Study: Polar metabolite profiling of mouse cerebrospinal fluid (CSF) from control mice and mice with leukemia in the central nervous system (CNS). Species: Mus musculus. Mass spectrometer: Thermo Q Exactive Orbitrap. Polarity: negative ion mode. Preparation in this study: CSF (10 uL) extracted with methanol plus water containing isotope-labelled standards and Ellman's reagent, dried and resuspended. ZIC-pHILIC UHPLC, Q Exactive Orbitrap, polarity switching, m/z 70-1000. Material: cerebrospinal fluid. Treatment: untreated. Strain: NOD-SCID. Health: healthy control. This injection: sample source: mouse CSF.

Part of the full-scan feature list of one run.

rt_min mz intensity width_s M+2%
17.33 772.249 1.3e6 27 -
17.33 895.373 1.2e6 19 -
17.33 100.002 1.2e6 29 -
17.33 161.976 1.0e6 21 -
17.33 754.087 8.2e5 16 -
17.33 686.781 8.0e5 23 -
17.33 855.731 7.6e5 27 -
17.33 580.814 6.4e5 24 -
17.33 653.795 4.9e5 26 -
17.35 666.283 1.8e6 23 -
17.35 400.841 1.2e6 32 -
17.35 683.444 1.0e6 24 -
17.35 574.821 7.2e5 30 -
17.35 417.895 4.7e5 16 -
17.36 295.907 3.8e6 38 -
17.36 256.927 3.5e6 43 -
17.36 825.733 2.7e6 32 -
17.36 507.836 2.3e6 33 -
17.36 983.677 1.6e6 21 -
17.36 739.262 1.5e6 24 -
17.36 162.954 1.4e6 25 -
17.36 270.929 1.4e6 32 -
17.36 633.297 1.4e6 26 -
17.36 165.973 1.3e6 29 -
17.36 845.229 1.1e6 17 -
17.36 400.847 1.0e6 32 -
17.36 294.890 8.3e5 27 -
17.36 171.960 7.7e5 32 -
17.36 387.879 7.1e5 17 -
17.36 641.779 5.2e5 6 -
17.38 560.317 1.6e6 24 -
17.38 590.816 8.6e5 32 -
17.38 229.935 4.3e6 43 -
17.38 120.067 2.8e6 16 -
17.38 296.908 1.8e6 39 -
17.38 162.954 1.5e6 8 -
17.38 789.408 1.1e6 16 -
17.38 580.313 1.1e6 3 -
17.38 334.880 1.0e6 36 -
17.38 838.062 8.7e5 19 -
17.38 767.418 8.6e5 22 -
17.38 335.398 8.4e5 17 -
17.38 389.878 6.6e5 11 -
17.38 91.638 6.1e5 30 -
17.38 343.897 6.0e5 30 -
17.38 586.819 5.2e5 30 -
17.38 310.935 4.2e5 32 -
17.38 162.905 4.2e5 10 -
17.41 124.002 3.1e6 29 -
17.41 295.405 1.2e6 31 -
17.41 860.052 1.1e6 21 -
17.41 825.231 9.8e5 27 -
17.41 124.972 5.8e5 46 -
17.41 646.792 5.2e5 20 -
17.41 780.763 4.9e5 14 -
17.41 227.966 4.5e5 3 -
17.44 548.829 9.5e5 30 -
17.44 101.989 7.0e5 40 -
17.46 163.964 2.2e6 46 -
17.46 188.956 6.9e5 32 -
17.46 260.952 5.5e5 24 -
17.46 127.003 5.4e5 6 -
17.46 100.988 5.0e5 14 -
17.49 120.067 3.5e6 27 -
17.49 230.948 8.4e5 36 -
17.49 334.913 4.8e5 29 -
17.49 400.891 4.3e5 10 -
17.52 124.002 2.7e6 24 -
17.52 257.982 2.6e6 4 -
17.52 416.947 1.7e6 4 -
17.52 269.928 1.7e6 38 -
17.52 306.986 1.6e6 5 14
17.52 219.969 1.3e6 8 -
17.52 259.985 1.1e6 6 -
17.52 456.940 9.8e5 4 -
17.52 799.731 8.7e5 16 -
17.52 905.694 8.3e5 11 -
17.52 259.961 6.3e5 4 -
17.52 372.958 5.9e5 24 -
17.52 228.014 5.3e5 6 -
17.52 364.992 5.0e5 6 -
17.52 229.987 4.5e5 4 -
17.52 185.972 4.3e5 24 -
17.52 198.990 4.2e5 6 -
17.54 726.751 1.2e6 13 -
17.54 779.735 1.1e6 14 -
17.54 746.747 1.1e6 16 -
17.54 165.041 9.0e5 8 -
17.54 852.715 7.1e5 16 -
17.54 227.022 5.7e5 67 -
17.54 376.371 5.4e5 12 -
17.54 924.685 4.8e5 19 -
17.54 228.917 4.4e5 14 -
17.57 946.670 2.1e6 16 -
17.57 693.765 1.6e6 13 -
17.57 832.715 9.4e5 14 -
17.59 620.786 1.6e6 16 -
17.59 461.838 8.7e5 17 -
17.59 587.799 8.1e5 11 -
17.59 356.873 4.4e5 17 -
17.60 673.770 1.6e6 15 -
17.60 640.782 1.1e6 16 -
17.60 500.825 9.6e5 20 -
17.60 123.056 9.3e5 129 -
17.60 885.698 6.8e5 11 -
17.60 681.757 5.0e5 16 -
17.62 355.873 5.2e6 19 -
17.62 628.773 4.4e6 19 9
17.62 562.800 3.8e6 19 -
17.62 840.705 3.3e6 17 -
17.62 734.738 2.2e6 16 -
17.62 668.765 1.3e6 15 -
17.62 567.803 1.3e6 16 -
17.62 302.891 6.0e5 13 -
17.62 227.966 5.8e5 19 -
17.62 880.696 5.4e5 14 -
17.62 127.004 5.0e5 8 -
17.62 524.805 4.6e5 14 -
17.62 648.769 4.5e5 10 -
17.64 522.807 5.3e6 20 -
17.64 375.870 4.3e6 17 -
17.64 342.884 8.1e5 11 -
17.64 351.874 5.0e5 19 -
17.65 129.019 1.9e6 10 -
17.65 409.357 8.3e5 12 -
17.65 356.375 6.5e5 11 -
17.65 774.732 5.4e5 17 -
17.65 245.909 4.8e5 16 -
17.67 145.014 1.2e6 8 -
17.67 383.856 9.3e5 10 -
17.67 856.679 8.0e5 13 -
17.67 162.968 8.0e5 11 -
17.67 438.930 7.1e5 25 -
17.67 575.790 5.4e5 12 -
17.67 523.809 4.3e5 17 -
17.69 457.839 4.5e5 18 -
17.70 138.942 2.8e6 13 -
17.70 257.982 1.2e6 6 -
17.70 418.841 9.4e5 18 -
17.70 363.860 9.2e5 16 -
17.70 364.992 4.5e5 4 -
17.72 644.747 6.9e5 16 -
17.72 456.940 4.7e5 4 -
17.73 161.958 4.5e5 22 -
17.75 284.898 1.7e6 22 -
17.75 472.809 1.2e6 19 -
17.75 246.904 1.2e6 24 -
17.75 578.774 7.8e5 16 24
17.75 288.896 7.6e5 21 -
17.75 162.955 6.9e5 11 -
17.78 182.931 3.9e6 29 -
17.78 326.852 2.0e6 20 -
17.78 257.982 1.2e6 3 -
17.78 538.780 1.0e6 16 -
17.78 312.875 9.3e5 22 -
17.78 352.870 7.1e5 16 -
17.80 432.817 1.8e6 20 -
17.81 260.880 1.6e6 20 -
17.81 180.932 6.7e5 21 -
17.81 162.968 4.9e5 10 -
17.83 366.845 1.8e6 21 15
17.86 257.982 4.1e6 3 -
17.86 416.947 2.9e6 3 10
17.86 145.014 2.9e6 5 -
17.86 364.991 2.3e6 3 -
17.86 362.993 1.8e6 3 -
17.86 275.013 1.6e6 3 -
17.86 165.041 1.6e6 6 -
17.86 259.985 1.5e6 3 11
17.86 220.887 1.5e6 20 -
17.86 432.922 1.0e6 3 16
17.86 456.940 9.1e5 3 -
17.86 426.938 9.1e5 4 -
17.86 206.912 8.3e5 29 -
17.86 138.986 7.9e5 6 -
17.86 350.976 7.2e5 11 -
17.86 152.989 7.0e5 6 -
17.86 343.968 5.2e5 4 -
17.86 127.004 4.8e5 5 -
17.86 276.988 4.3e5 4 -
17.89 139.976 2.5e6 29 -
17.89 95.986 1.6e6 29 -
17.89 200.942 6.3e5 30 -
17.91 116.960 3.4e6 21 -
17.91 160.950 1.3e6 35 -
17.91 72.970 5.5e5 24 -
18.00 129.019 2.3e6 85 -
18.08 145.014 4.1e6 11 -
18.08 257.982 3.7e6 4 29
18.08 362.994 3.5e6 5 97
18.08 275.013 2.4e6 5 4
18.08 416.948 2.0e6 4 8
18.08 426.938 1.8e6 5 13
18.08 165.041 1.8e6 8 -
18.08 152.989 6.6e5 5 -
18.08 138.986 6.0e5 5 -
18.08 350.976 6.0e5 5 -
18.08 175.025 5.4e5 8 -
18.08 213.982 4.7e5 7 -
18.08 456.940 4.6e5 5 -
